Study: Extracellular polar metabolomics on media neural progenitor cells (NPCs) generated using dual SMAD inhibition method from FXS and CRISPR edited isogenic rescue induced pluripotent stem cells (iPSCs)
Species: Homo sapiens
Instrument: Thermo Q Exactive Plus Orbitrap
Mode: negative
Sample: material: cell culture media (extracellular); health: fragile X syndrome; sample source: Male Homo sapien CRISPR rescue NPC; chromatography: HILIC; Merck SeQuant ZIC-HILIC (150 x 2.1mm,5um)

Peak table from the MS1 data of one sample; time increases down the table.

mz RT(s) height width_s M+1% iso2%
120.065 310 3.6e5 6 - -
162.022 310 2.5e5 9 - -
269.979 310 1.6e5 10 - -
192.997 310 1.5e5 11 - -
272.973 310 8.7e4 9 - -
484.880 310 8.6e4 50 - -
115.020 310 7.9e4 6 - -
366.963 310 5.8e4 10 - -
317.148 310 5.8e4 7 - -
172.051 311 1.2e5 11 - -
176.082 311 1.1e5 19 - -
356.122 311 7.1e4 6 - -
348.953 311 6.7e4 10 - -
298.990 311 6.3e4 10 - -
392.864 311 6.0e4 23 - -
221.012 312 7.8e5 11 - -
304.053 312 3.0e5 6 5 4
89.035 312 1.6e5 6 - -
211.073 312 1.5e5 17 - -
158.035 312 1.1e5 11 - -
219.088 312 9.1e4 17 - -
137.071 312 8.5e4 20 - -
283.164 313 1.2e5 7 15 -
108.019 314 5.4e5 11 - -
120.065 314 3.7e5 6 - -
76.003 314 2.7e5 6 - -
138.030 314 1.9e5 13 - -
199.073 314 1.7e5 17 - -
165.077 314 1.4e5 27 - -
215.093 314 1.2e5 16 - -
218.068 314 1.1e5 13 - -
122.071 314 9.9e4 14 - -
115.050 314 9.8e4 14 - -
160.896 314 9.7e4 16 - -
117.045 314 9.5e4 6 - -
153.066 314 8.8e4 9 - -
134.972 314 7.1e4 6 - -
236.079 314 6.5e4 4 - -
233.068 314 6.1e4 4 - -
164.082 315 1.7e5 31 - -
171.138 315 1.4e5 122 - -
391.909 315 1.2e5 6 16 12
100.984 315 9.6e4 6 - -
120.900 315 8.5e4 10 - -
103.039 317 3.2e5 21 - -
314.931 317 9.0e4 9 - -
313.931 317 5.5e5 8 - -
235.953 318 6.5e5 8 - -
99.044 318 1.1e5 63 - -
136.998 318 1.0e5 13 - -
121.003 318 6.7e4 10 - -
152.034 318 6.4e4 9 - -
322.069 318 4.0e5 10 17 11
95.024 320 4.5e5 16 - -
89.050 320 2.8e5 17 - -
155.035 320 1.6e5 17 - -
98.035 320 1.6e5 9 - -
177.041 320 1.4e5 6 - -
172.070 320 1.3e5 7 - -
114.935 320 1.2e5 10 - -
94.040 320 1.2e5 9 - -
100.003 320 1.1e5 11 - -
155.045 320 1.0e5 6 - -
187.098 320 8.9e4 11 - -
143.070 320 8.9e4 7 - -
93.044 320 8.8e4 14 - -
201.089 320 8.8e4 16 - -
95.060 320 8.2e4 27 - -
97.181 320 6.9e4 13 - -
262.094 320 6.2e4 4 - -
489.034 320 3.4e5 6 22 13
126.019 321 1.2e5 6 - -
182.046 321 1.2e5 6 - -
95.013 321 1.1e5 63 - -
154.959 321 9.6e4 13 - -
119.043 321 8.3e4 6 - -
404.105 321 6.2e4 10 - -
385.052 321 6.8e4 4 - -
419.043 321 6.3e4 6 - -
284.027 321 5.8e4 14 - -
130.081 322 2.3e5 9 - -
338.043 322 1.4e5 6 - -
131.083 322 1.2e5 13 - -
266.090 322 1.2e5 13 - -
241.898 322 1.1e5 3 - -
171.077 322 9.7e4 10 - -
118.008 322 7.8e4 16 - -
166.017 322 7.1e4 6 - -
244.897 322 6.6e4 4 - -
549.014 323 1.6e5 6 29 -
122.975 324 6.1e5 33 - -
513.146 324 3.9e5 14 - -
579.208 324 2.1e5 6 - -
337.017 324 7.6e4 6 - -
691.125 324 7.4e4 4 - -
315.081 325 7.0e4 3 - -
237.040 326 1.1e5 4 - -
293.049 326 9.9e4 6 - -
491.131 326 8.9e4 7 - -
82.040 327 6.6e5 6 - -
88.996 327 1.6e5 6 - -
449.183 327 8.7e4 6 - -
237.051 328 6.1e5 3 - -
94.971 328 3.7e5 8 - -
202.073 329 7.9e5 4 - -
108.055 329 7.7e5 4 - -
114.018 329 7.5e5 4 - -
137.035 329 7.1e5 6 - -
190.073 329 7.0e5 4 - -
80.964 329 6.9e5 15 - -
158.046 329 6.8e5 4 - -
216.088 329 6.7e5 4 - -
135.030 329 6.6e5 4 - -
119.024 329 6.5e5 4 - -
133.040 329 6.3e5 4 - -
161.082 329 5.3e5 4 - -
159.030 329 5.2e5 4 - -
100.039 329 4.5e5 6 - -
147.030 329 4.3e5 4 - -
228.089 329 3.8e5 4 - -
89.013 329 3.5e5 4 - -
102.055 329 2.7e5 8 - -
238.106 330 2.6e5 7 - -
237.041 331 4.0e5 6 - -
241.086 331 2.9e5 10 - -
78.966 331 2.4e5 106 - -
129.031 332 3.1e5 140 - -
77.968 332 2.8e5 7 - -
97.180 334 3.9e5 18 - -
106.979 334 3.4e5 10 - -
94.981 334 2.6e5 11 - -
475.522 334 2.1e5 10 - -
473.175 334 5.1e5 4 - -
237.143 334 3.0e5 7 - -
227.201 334 2.8e5 6 - -
253.087 335 7.4e5 4 - -
107.024 335 7.2e5 4 - -
147.066 335 6.6e5 4 - -
108.019 335 4.8e5 4 - -
99.019 335 3.7e5 7 - -
79.952 335 2.5e5 10 - -
499.169 335 2.6e5 15 - -
448.180 337 6.0e5 17 - -
93.970 337 4.7e5 11 - -
130.088 337 4.3e5 14 - -
102.055 337 2.6e5 6 - -
80.962 337 2.6e5 13 - -
136.005 337 2.4e5 14 - -
475.145 338 4.5e5 8 - -
118.798 338 2.9e5 15 - -
91.029 339 7.8e5 4 - -
498.176 339 5.2e5 21 - -
952.390 339 2.5e5 7 - -
240.084 341 3.7e5 17 - -
129.031 342 4.3e5 14 - -
130.039 344 7.4e5 6 - -
133.050 344 7.4e5 8 - -
135.049 344 5.2e5 346 - -
82.040 344 5.0e5 7 - -
150.038 344 1.7e5 11 - -
80.964 345 6.8e5 6 - -
237.040 346 3.3e5 7 - -
164.071 346 2.9e5 46 - -
277.071 346 2.3e5 10 - -
204.085 348 3.8e5 14 - -
116.906 348 1.5e5 54 - -
109.028 348 1.3e5 7 - -
116.049 348 1.2e5 10 - -
136.005 348 1.2e5 7 - -
237.060 348 4.1e5 4 - -
275.047 348 1.6e5 21 - -
337.017 348 1.1e5 7 - -
236.971 349 2.4e5 7 - -
516.223 351 3.9e5 11 29 -
108.977 351 2.2e5 6 - -
142.086 351 8.6e4 8 - -
150.041 351 7.8e4 11 - -
237.048 351 1.3e5 4 - -
118.040 352 7.7e5 7 - -
133.051 352 5.8e5 6 - -
149.046 352 3.8e5 24 - -
140.045 352 8.9e4 10 - -
149.986 352 7.8e4 37 - -
123.030 352 6.7e4 7 - -
434.110 352 3.7e5 8 - -
414.101 352 9.4e4 7 - -
253.217 352 7.2e4 39 - -
423.129 352 7.1e4 10 - -
297.244 352 6.4e4 91 - -
80.964 353 7.7e5 57 - -
106.980 353 3.4e5 10 - -
114.018 353 2.5e5 11 - -
135.029 353 1.7e5 19 - -
130.050 353 1.2e5 94 - -
191.093 353 1.2e5 16 - -
185.111 353 9.9e4 91 - -
74.992 353 9.3e4 10 - -
171.077 353 6.9e4 30 - -
149.035 353 6.4e4 10 - -
514.149 354 8.7e4 19 - -
